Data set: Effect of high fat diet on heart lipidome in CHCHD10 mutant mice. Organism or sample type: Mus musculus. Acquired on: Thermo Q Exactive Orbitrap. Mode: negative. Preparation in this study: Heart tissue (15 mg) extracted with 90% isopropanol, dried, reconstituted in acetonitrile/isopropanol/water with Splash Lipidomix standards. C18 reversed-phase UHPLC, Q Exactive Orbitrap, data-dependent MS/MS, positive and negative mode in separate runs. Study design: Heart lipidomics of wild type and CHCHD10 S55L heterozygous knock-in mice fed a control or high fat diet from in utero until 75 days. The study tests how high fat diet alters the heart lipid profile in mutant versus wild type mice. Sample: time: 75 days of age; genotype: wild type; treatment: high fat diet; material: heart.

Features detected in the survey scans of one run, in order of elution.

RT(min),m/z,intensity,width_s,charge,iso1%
17.51,857.6016,9.6e4,24,-,-
17.51,871.5818,9.1e4,10,-,-
17.51,1291.7473,8.2e4,5,-,-
17.51,773.6073,7.4e4,6,-,-
17.51,453.2871,5.5e4,8,-,-
17.51,202.6442,5.0e4,8,-,-
17.53,904.5697,5.2e5,9,-,-
17.53,848.5806,2.4e5,9,-,-
17.53,972.5521,1.3e5,7,-,-
17.53,859.5283,1.1e5,15,-,-
17.53,235.9258,6.3e4,17,-,-
17.55,908.5643,2.5e5,7,-,-
17.55,1275.7508,2.3e5,7,1,68
17.55,857.5661,1.1e5,6,-,-
17.55,818.5830,8.2e4,5,-,-
17.55,760.5240,7.6e4,8,-,-
17.55,340.2029,7.4e4,23,-,-
17.55,955.0137,7.2e4,7,-,-
17.55,601.4795,6.9e4,6,-,-
17.55,379.2686,6.1e4,6,-,-
17.57,849.5656,5.2e5,21,-,-
17.57,782.4964,4.0e5,7,1,43
17.57,736.5531,1.3e5,9,-,-
17.57,633.5057,1.1e5,5,-,-
17.57,633.8854,7.6e4,8,-,-
17.59,1512.0449,4.7e5,13,1,106
17.59,1538.0988,4.4e5,8,1,105
17.59,882.4878,3.0e5,12,-,-
17.59,1542.0974,2.3e5,7,1,73
17.59,1536.0424,1.8e5,9,1,104
17.59,1554.0849,1.4e5,15,1,88
17.59,473.2823,1.4e5,10,-,-
17.59,761.5323,1.2e5,5,-,-
17.59,265.1475,9.2e4,15,-,-
17.59,297.2431,6.1e4,10,-,-
17.61,933.4474,4.6e5,11,1,56
17.61,830.4766,4.4e5,15,-,-
17.61,933.5999,3.5e5,14,-,-
17.61,634.8821,1.9e5,18,-,-
17.61,751.5284,1.7e5,13,-,-
17.61,804.4721,1.6e5,7,-,-
17.61,602.8912,1.1e5,18,-,-
17.61,294.1788,1.0e5,16,-,-
17.63,787.5963,3.3e5,11,1,53
17.63,745.9909,2.9e5,6,-,-
17.63,1504.0725,1.3e5,9,1,114
17.63,1511.0287,1.3e5,13,-,-
17.63,232.3642,8.1e4,11,-,-
17.63,309.1708,5.6e4,20,-,-
17.65,876.4724,4.8e5,13,1,43
17.65,844.4878,3.2e5,13,1,43
17.65,747.6071,2.9e5,11,-,-
17.65,1585.0680,2.8e5,8,-,-
17.65,860.5007,2.1e5,9,-,-
17.65,648.4812,1.6e5,11,-,-
17.65,1283.0140,1.5e5,8,-,-
17.65,219.0141,1.4e5,6,-,-
17.65,894.4437,1.4e5,14,-,-
17.67,747.0519,3.5e5,13,1,41
17.67,570.4665,3.0e5,8,-,-
17.67,561.4891,1.3e5,24,-,-
17.67,232.3695,7.3e4,11,-,-
17.67,632.8859,7.2e4,13,-,-
17.69,745.9778,3.6e5,10,-,-
17.69,339.1998,3.0e5,52,-,-
17.69,1259.7997,2.0e5,11,-,-
17.69,934.6028,1.9e5,10,-,-
17.69,379.2682,8.1e4,11,-,-
17.71,311.1687,4.9e5,24,-,-
17.71,1584.0680,3.8e5,9,-,-
17.71,1560.0643,2.8e5,7,1,112
17.71,858.5248,2.2e5,26,-,-
17.71,846.4381,2.1e5,10,1,78
17.71,327.2327,1.2e5,6,-,-
17.71,1510.0262,9.4e4,7,-,-
17.72,1514.0568,4.5e5,11,1,91
17.72,808.5112,2.8e5,14,-,-
17.72,1366.9774,1.8e5,54,-,-
17.72,762.5660,1.1e5,11,-,-
17.72,481.3322,6.9e4,15,-,-
17.72,633.8842,6.0e4,8,-,-
17.74,1542.0290,4.1e5,7,1,106
17.74,959.4605,2.7e5,7,-,-
17.74,297.1527,1.8e5,24,-,-
17.74,959.6144,1.6e5,7,-,-
17.74,1539.0676,1.6e5,7,-,-
17.74,650.9486,1.1e5,7,-,-
17.76,1586.0744,2.6e5,11,1,73
17.76,856.4919,2.6e5,9,-,-
17.76,794.5350,2.5e5,9,1,49
17.76,872.5763,2.0e5,9,-,-
17.76,908.5047,2.0e5,8,-,-
17.78,902.4868,4.1e5,7,1,47
17.78,1540.1106,3.8e5,7,1,76
17.78,825.5661,3.1e5,26,-,-
17.78,857.5032,2.8e5,8,-,-
17.78,870.5038,2.0e5,6,-,-
17.78,1568.0456,2.0e5,6,1,135
17.78,843.5944,1.9e5,8,-,-
17.78,1567.1294,1.6e5,6,-,-
17.78,236.1051,1.6e5,7,-,-
17.78,773.0867,1.5e5,10,-,-
17.78,1516.0944,1.2e5,6,-,-
17.78,771.9619,1.2e5,9,-,-
17.78,312.1718,9.7e4,16,-,-
17.78,848.5435,7.5e4,7,-,-
17.80,752.5247,1.9e5,14,-,-
17.82,844.5632,1.4e5,7,-,-
17.84,848.5825,4.6e5,10,-,-
17.84,823.5509,2.7e5,5,-,-
17.88,864.6135,4.0e5,10,1,44
17.88,949.5886,2.1e5,9,-,-
17.88,1574.1162,1.6e5,10,-,-
17.88,992.5724,1.6e5,17,-,-
17.88,219.5278,1.2e5,11,-,-
17.90,879.4809,5.0e5,10,-,-
17.90,877.8946,3.5e5,6,-,-
17.90,691.0017,3.3e5,41,-,-
17.90,1009.5542,2.6e5,17,-,-
17.90,794.5726,1.9e5,10,-,-
17.92,219.9014,4.6e5,11,-,-
17.92,818.5341,4.0e5,7,-,-
17.92,930.5609,3.3e5,17,1,58
17.92,219.7760,2.0e5,9,-,-
17.93,962.5550,4.1e5,16,1,80
17.93,220.1524,8.4e4,11,-,-
17.93,219.4001,5.6e4,9,-,-
17.95,897.5897,4.5e5,18,1,37
17.95,879.4563,2.3e5,9,-,-
17.95,1083.5712,1.7e5,13,-,-
17.97,832.5127,2.3e5,16,1,74
17.97,221.1543,1.5e5,11,-,-
17.97,233.1542,1.3e5,15,-,-
17.99,1008.5512,3.5e5,16,-,-
17.99,1019.6712,1.7e5,16,-,-
17.99,647.4655,1.6e5,9,-,-
17.99,936.5516,1.2e5,11,-,-
18.01,249.9777,1.5e5,11,-,-
18.01,1026.5251,1.4e5,13,-,-
18.03,1466.9717,1.6e5,21,-,-
18.03,294.1788,9.8e4,8,-,-
18.05,776.5540,5.3e5,13,-,-
18.05,673.4816,3.6e5,11,1,39
18.05,1014.5663,2.7e5,6,1,59
18.05,964.5695,1.5e5,10,-,-
18.05,640.6253,1.4e5,6,-,-
18.05,236.1051,9.8e4,26,-,-
18.05,312.1720,8.9e4,13,-,-
18.05,842.5308,8.4e4,8,-,-
18.09,561.4893,1.1e5,16,-,-
18.09,1266.9849,1.0e5,11,-,-
18.09,715.5121,1.0e5,9,-,-
18.11,1433.0724,3.2e5,6,1,75
18.11,1514.0579,2.3e5,6,1,99
18.11,806.4773,1.8e5,8,-,-
18.11,820.4881,1.5e5,5,-,-
18.11,1295.8206,1.1e5,7,1,91
18.11,1490.0565,9.1e4,5,-,-
18.11,1566.9661,8.8e4,8,-,-
18.11,650.9502,7.7e4,13,-,-
18.13,325.1843,4.2e5,15,1,17
18.13,785.5097,3.6e5,8,-,-
18.13,807.4914,3.3e5,7,-,-
18.13,1470.0297,2.5e5,6,1,75
18.13,858.4908,2.4e5,5,-,-
18.13,909.5993,2.4e5,7,1,56
18.13,862.5975,2.4e5,23,-,-
18.13,1563.0833,2.4e5,5,-,-
18.13,852.4711,2.1e5,5,-,-
18.13,1496.0475,2.0e5,5,1,96
18.13,1525.0973,1.8e5,8,-,-
18.13,787.5495,1.5e5,6,-,-
18.13,634.8819,1.2e5,9,-,-
18.13,722.0107,1.1e5,7,-,-
18.13,909.4473,1.1e5,3,-,-
18.13,1541.0722,1.0e5,6,-,-
18.13,835.5698,6.2e4,7,-,-
18.15,914.5382,1.9e5,7,-,-
18.15,231.9312,1.8e5,11,-,-
18.15,815.5045,1.1e5,7,-,-
18.15,728.5255,9.8e4,7,-,-
18.16,1265.9817,4.2e5,269,-,-
18.16,860.5412,2.9e5,9,-,-
18.16,850.5975,1.4e5,10,-,-
18.16,1507.0940,1.4e5,8,-,-
18.16,907.6273,1.2e5,8,-,-
18.16,1481.0763,9.7e4,6,-,-
18.18,1572.1212,2.8e5,7,-,-
18.18,1524.0856,2.1e5,8,-,-
18.18,1551.0943,1.6e5,7,-,-
18.18,1279.8268,1.6e5,8,-,-
18.18,952.5146,1.4e5,8,2,115
18.20,866.5924,2.7e5,9,1,58
18.20,833.5710,1.7e5,10,-,-
18.20,1165.9886,1.6e5,10,-,-
18.20,862.5223,1.5e5,8,1,76
18.20,908.5187,1.3e5,8,-,-
18.22,1499.0680,4.0e5,8,1,51
18.22,862.5591,2.6e5,11,-,-
18.22,1280.8315,2.5e5,5,-,-
18.22,1453.1119,2.2e5,5,-,-
18.22,940.5538,1.3e5,5,-,-
18.24,1479.1280,5.3e5,6,1,93
18.24,792.5882,4.6e5,8,1,48
18.24,1598.1390,2.6e5,6,-,-
18.24,888.5372,1.7e5,11,-,-
18.24,690.0045,1.6e5,10,-,-
18.24,801.6150,9.2e4,7,-,-
18.26,201.1467,5.0e5,9,-,-
18.26,1335.1157,4.3e5,5,1,69
18.26,1221.7839,4.1e5,9,1,69
18.26,591.5228,2.6e5,6,-,-
18.26,1507.1984,2.5e5,6,-,-
18.26,934.5347,2.4e5,6,-,-
18.26,201.3975,2.2e5,7,-,-
18.26,675.5322,1.6e5,6,-,-
18.26,716.6177,1.6e5,6,-,-
18.26,1506.1943,1.6e5,5,-,-
18.26,201.2721,7.9e4,5,-,-
18.28,674.4564,1.9e5,8,-,-
18.28,777.5541,1.6e5,7,-,-
18.30,716.5778,5.4e5,10,1,29
18.30,804.6769,4.2e5,8,2,58
18.30,1532.1061,4.1e5,11,1,142
18.30,859.6059,3.5e5,3,-,-
18.30,765.5687,3.2e5,9,1,61
18.30,1305.0824,2.4e5,7,1,89
18.30,207.2572,1.9e5,6,-,-
18.30,824.5808,1.8e5,13,-,-
18.30,619.5655,1.8e5,6,-,-
18.32,1385.1314,3.9e5,7,1,76
18.32,864.6115,2.7e5,13,-,-
18.32,528.5264,2.0e5,9,-,-
18.32,573.5261,2.0e5,6,-,-
18.32,600.5207,1.0e5,6,-,-
18.34,855.2516,4.6e5,11,1,61
18.34,939.5591,3.6e5,10,-,-
18.34,906.5625,2.9e5,7,-,-
18.36,213.7763,1.5e5,7,-,-
18.37,853.9529,3.7e5,8,2,116
18.37,984.5501,3.5e5,10,-,-
18.37,938.5534,3.2e5,9,-,-
18.37,554.4984,2.5e5,8,-,-
18.37,1059.5720,2.1e5,8,-,-
18.37,214.1525,6.8e4,6,-,-
18.39,847.5646,5.3e5,10,-,-
18.39,213.9016,4.6e5,10,-,-
18.39,1281.7350,3.0e5,11,-,-
18.39,897.5965,3.0e5,7,-,-
18.39,598.5055,2.8e5,8,-,-
18.41,948.5950,3.7e5,8,-,-
18.41,870.5799,3.4e5,7,-,-
18.43,728.5244,2.6e5,8,-,-
18.43,205.4101,2.2e5,5,-,-
18.45,885.5512,4.3e5,13,-,-
18.45,1524.1009,3.0e5,6,1,94
18.45,827.6296,2.9e5,14,1,68
18.47,1490.0604,4.8e5,6,1,87
18.47,977.6246,4.3e5,6,1,56
18.47,1541.0795,3.2e5,18,1,100
18.47,1282.7382,2.5e5,13,-,-
18.47,634.8818,2.4e5,5,-,-
18.49,792.6233,4.6e5,6,-,-
18.49,874.5020,4.4e5,10,-,-
18.49,977.4710,3.7e5,6,-,-
18.49,814.5969,1.5e5,14,-,-
18.49,327.2325,1.2e5,9,-,-
18.49,853.5761,9.1e4,10,-,-
18.51,1558.0844,3.5e5,3,1,94
18.51,789.9381,3.0e5,13,1,52
18.53,920.4969,4.1e5,11,1,70
18.53,790.3998,4.0e5,10,-,-
18.53,936.5975,3.8e5,9,1,75
18.53,850.5621,1.5e5,7,-,-
18.55,888.5152,2.8e5,11,-,-
18.55,741.5888,1.5e5,5,-,-
18.55,926.5139,1.5e5,10,-,-
18.57,875.5119,2.9e5,14,-,-
18.57,1516.0720,2.7e5,8,-,-
18.60,853.6468,4.4e5,20,-,-
18.60,1567.0934,2.0e5,6,1,104
18.60,859.6176,1.3e5,9,-,-
18.62,1574.1386,3.8e5,9,1,88
18.62,882.5637,2.9e5,10,-,-
18.62,202.5513,1.4e5,7,-,-
18.64,831.6782,4.6e5,10,-,-
18.64,207.9014,1.8e5,9,-,-
18.64,1454.8740,1.7e5,8,-,-
18.64,1035.5738,1.3e5,7,-,-
18.66,207.6506,3.7e5,12,-,-
18.66,914.5557,3.2e5,10,1,79
18.66,960.5538,2.6e5,10,1,57
18.66,831.2146,1.7e5,8,-,-
18.66,1561.1366,1.5e5,12,-,-
18.68,906.5872,4.1e5,9,1,52
18.68,831.6617,2.7e5,8,-,-
18.68,1590.1675,2.2e5,9,1,98
18.68,207.7760,4.8e4,9,-,-
18.70,823.5653,2.7e5,10,1,36
18.70,1540.0728,2.2e5,12,-,-
18.70,872.5892,1.4e5,7,1,75
18.70,690.0055,1.2e5,14,-,-
18.70,813.5448,1.0e5,3,-,-
18.70,843.5387,9.5e4,8,-,-
18.72,868.6064,3.9e5,15,1,52
18.72,726.5386,3.0e5,22,-,-
18.72,966.5679,2.7e5,9,1,45
18.72,687.5431,2.2e5,9,-,-
18.72,800.5600,2.0e5,9,-,-
18.72,946.5779,1.6e5,7,-,-
18.72,1560.1346,1.5e5,6,-,-
18.72,796.5799,1.0e5,8,-,-
18.72,701.5323,9.5e4,5,-,-
18.72,810.5702,9.1e4,8,-,-
18.72,971.6689,8.8e4,13,-,-
18.72,829.5767,7.1e4,6,-,-
18.74,1277.8111,4.0e5,10,1,64
18.74,762.5464,3.8e5,8,1,58
18.74,249.9780,1.9e5,10,-,-
18.74,852.5740,1.7e5,15,-,-
18.74,920.6006,1.6e5,7,1,76
18.74,1258.7378,1.3e5,9,-,-
18.74,411.3844,8.6e4,6,-,-
18.74,887.5629,8.2e4,9,-,-
18.74,235.9259,8.1e4,8,-,-
18.74,836.5802,7.6e4,12,-,-
18.74,566.5124,7.0e4,12,-,-
18.74,221.1544,6.7e4,7,-,-
18.74,644.5310,5.9e4,9,-,-
18.76,1502.1153,1.4e5,8,1,91
18.76,954.6067,1.3e5,5,-,-
18.76,833.5073,1.1e5,6,-,-
18.76,888.5539,9.7e4,5,-,-
18.76,1566.9681,9.1e4,12,-,-
18.76,326.1877,6.2e4,15,-,-
18.78,789.6118,1.3e5,5,-,-
18.78,841.5768,1.2e5,12,-,-
18.78,842.5311,1.1e5,5,-,-
18.78,1266.9833,1.1e5,30,-,-
18.78,754.5431,8.8e4,6,-,-
18.78,727.5486,8.3e4,6,-,-
18.78,947.5841,7.8e4,7,-,-
18.78,309.1710,5.8e4,5,-,-
18.80,784.5119,2.7e5,7,1,45
18.80,1183.7207,2.7e5,12,1,67
18.80,593.5333,2.4e5,8,-,-
18.80,959.5273,2.1e5,8,2,92
18.80,967.5237,1.9e5,5,-,-
18.80,1257.7372,1.4e5,12,-,-
18.80,379.2683,6.9e4,13,-,-
18.80,650.9485,6.5e4,15,-,-
18.82,851.5187,4.0e5,5,1,65
18.82,1516.0768,3.9e5,6,1,90
18.82,846.5680,2.6e5,7,-,-
18.82,824.4980,2.3e5,18,-,-
18.82,1542.0858,2.0e5,16,1,94
18.82,781.5596,9.6e4,7,-,-
18.82,1207.7203,9.0e4,7,-,-
18.82,1519.0855,9.0e4,5,-,-
18.82,294.1790,8.1e4,7,-,-
18.83,1492.0737,1.3e5,7,-,-
18.83,912.4680,1.1e5,15,-,-
18.85,896.4980,5.0e5,15,1,54
18.85,1526.1160,2.5e5,16,1,92
18.85,283.2639,1.3e5,11,-,-
18.87,766.9783,3.1e5,6,-,-
18.87,953.4753,2.6e5,16,-,-
18.87,902.5135,2.5e5,18,-,-
18.87,265.1478,4.9e4,7,-,-
18.89,767.0858,5.1e5,7,1,52
18.89,864.5171,3.8e5,17,1,54
18.89,1486.0777,3.1e5,9,1,43
18.89,872.5779,2.0e5,16,-,-
18.89,216.2166,1.9e5,10,-,-
18.89,1505.0783,1.9e5,8,-,-
18.89,303.2326,1.8e5,7,-,-
18.89,914.4725,1.5e5,10,-,-
18.89,1499.1537,1.4e5,11,-,-
18.91,954.6267,2.5e5,13,-,-
18.91,1586.1501,1.7e5,11,1,44
18.91,215.4677,7.3e4,10,-,-
18.91,215.4635,6.1e4,11,-,-
18.93,850.5012,5.1e5,16,-,-
18.93,820.5832,4.1e5,7,1,73
18.93,216.2113,1.2e5,13,-,-
18.93,802.6189,6.1e4,12,-,-
18.93,220.1547,5.7e4,10,-,-
18.95,897.5963,3.8e5,15,-,-
18.95,870.5768,3.4e5,11,-,-
18.95,954.4777,2.0e5,10,-,-
18.95,1504.0740,1.9e5,7,-,-
18.95,912.5968,1.9e5,9,-,-
18.95,911.4680,1.6e5,16,-,-
18.95,971.5180,1.3e5,11,-,-
18.95,577.5537,1.3e5,7,-,-
18.95,695.9948,1.3e5,10,-,-
18.97,953.6228,3.3e5,16,-,-
18.97,249.9779,1.7e5,12,-,-
18.97,1540.1309,1.7e5,8,-,-
18.99,860.5440,3.9e5,13,1,57
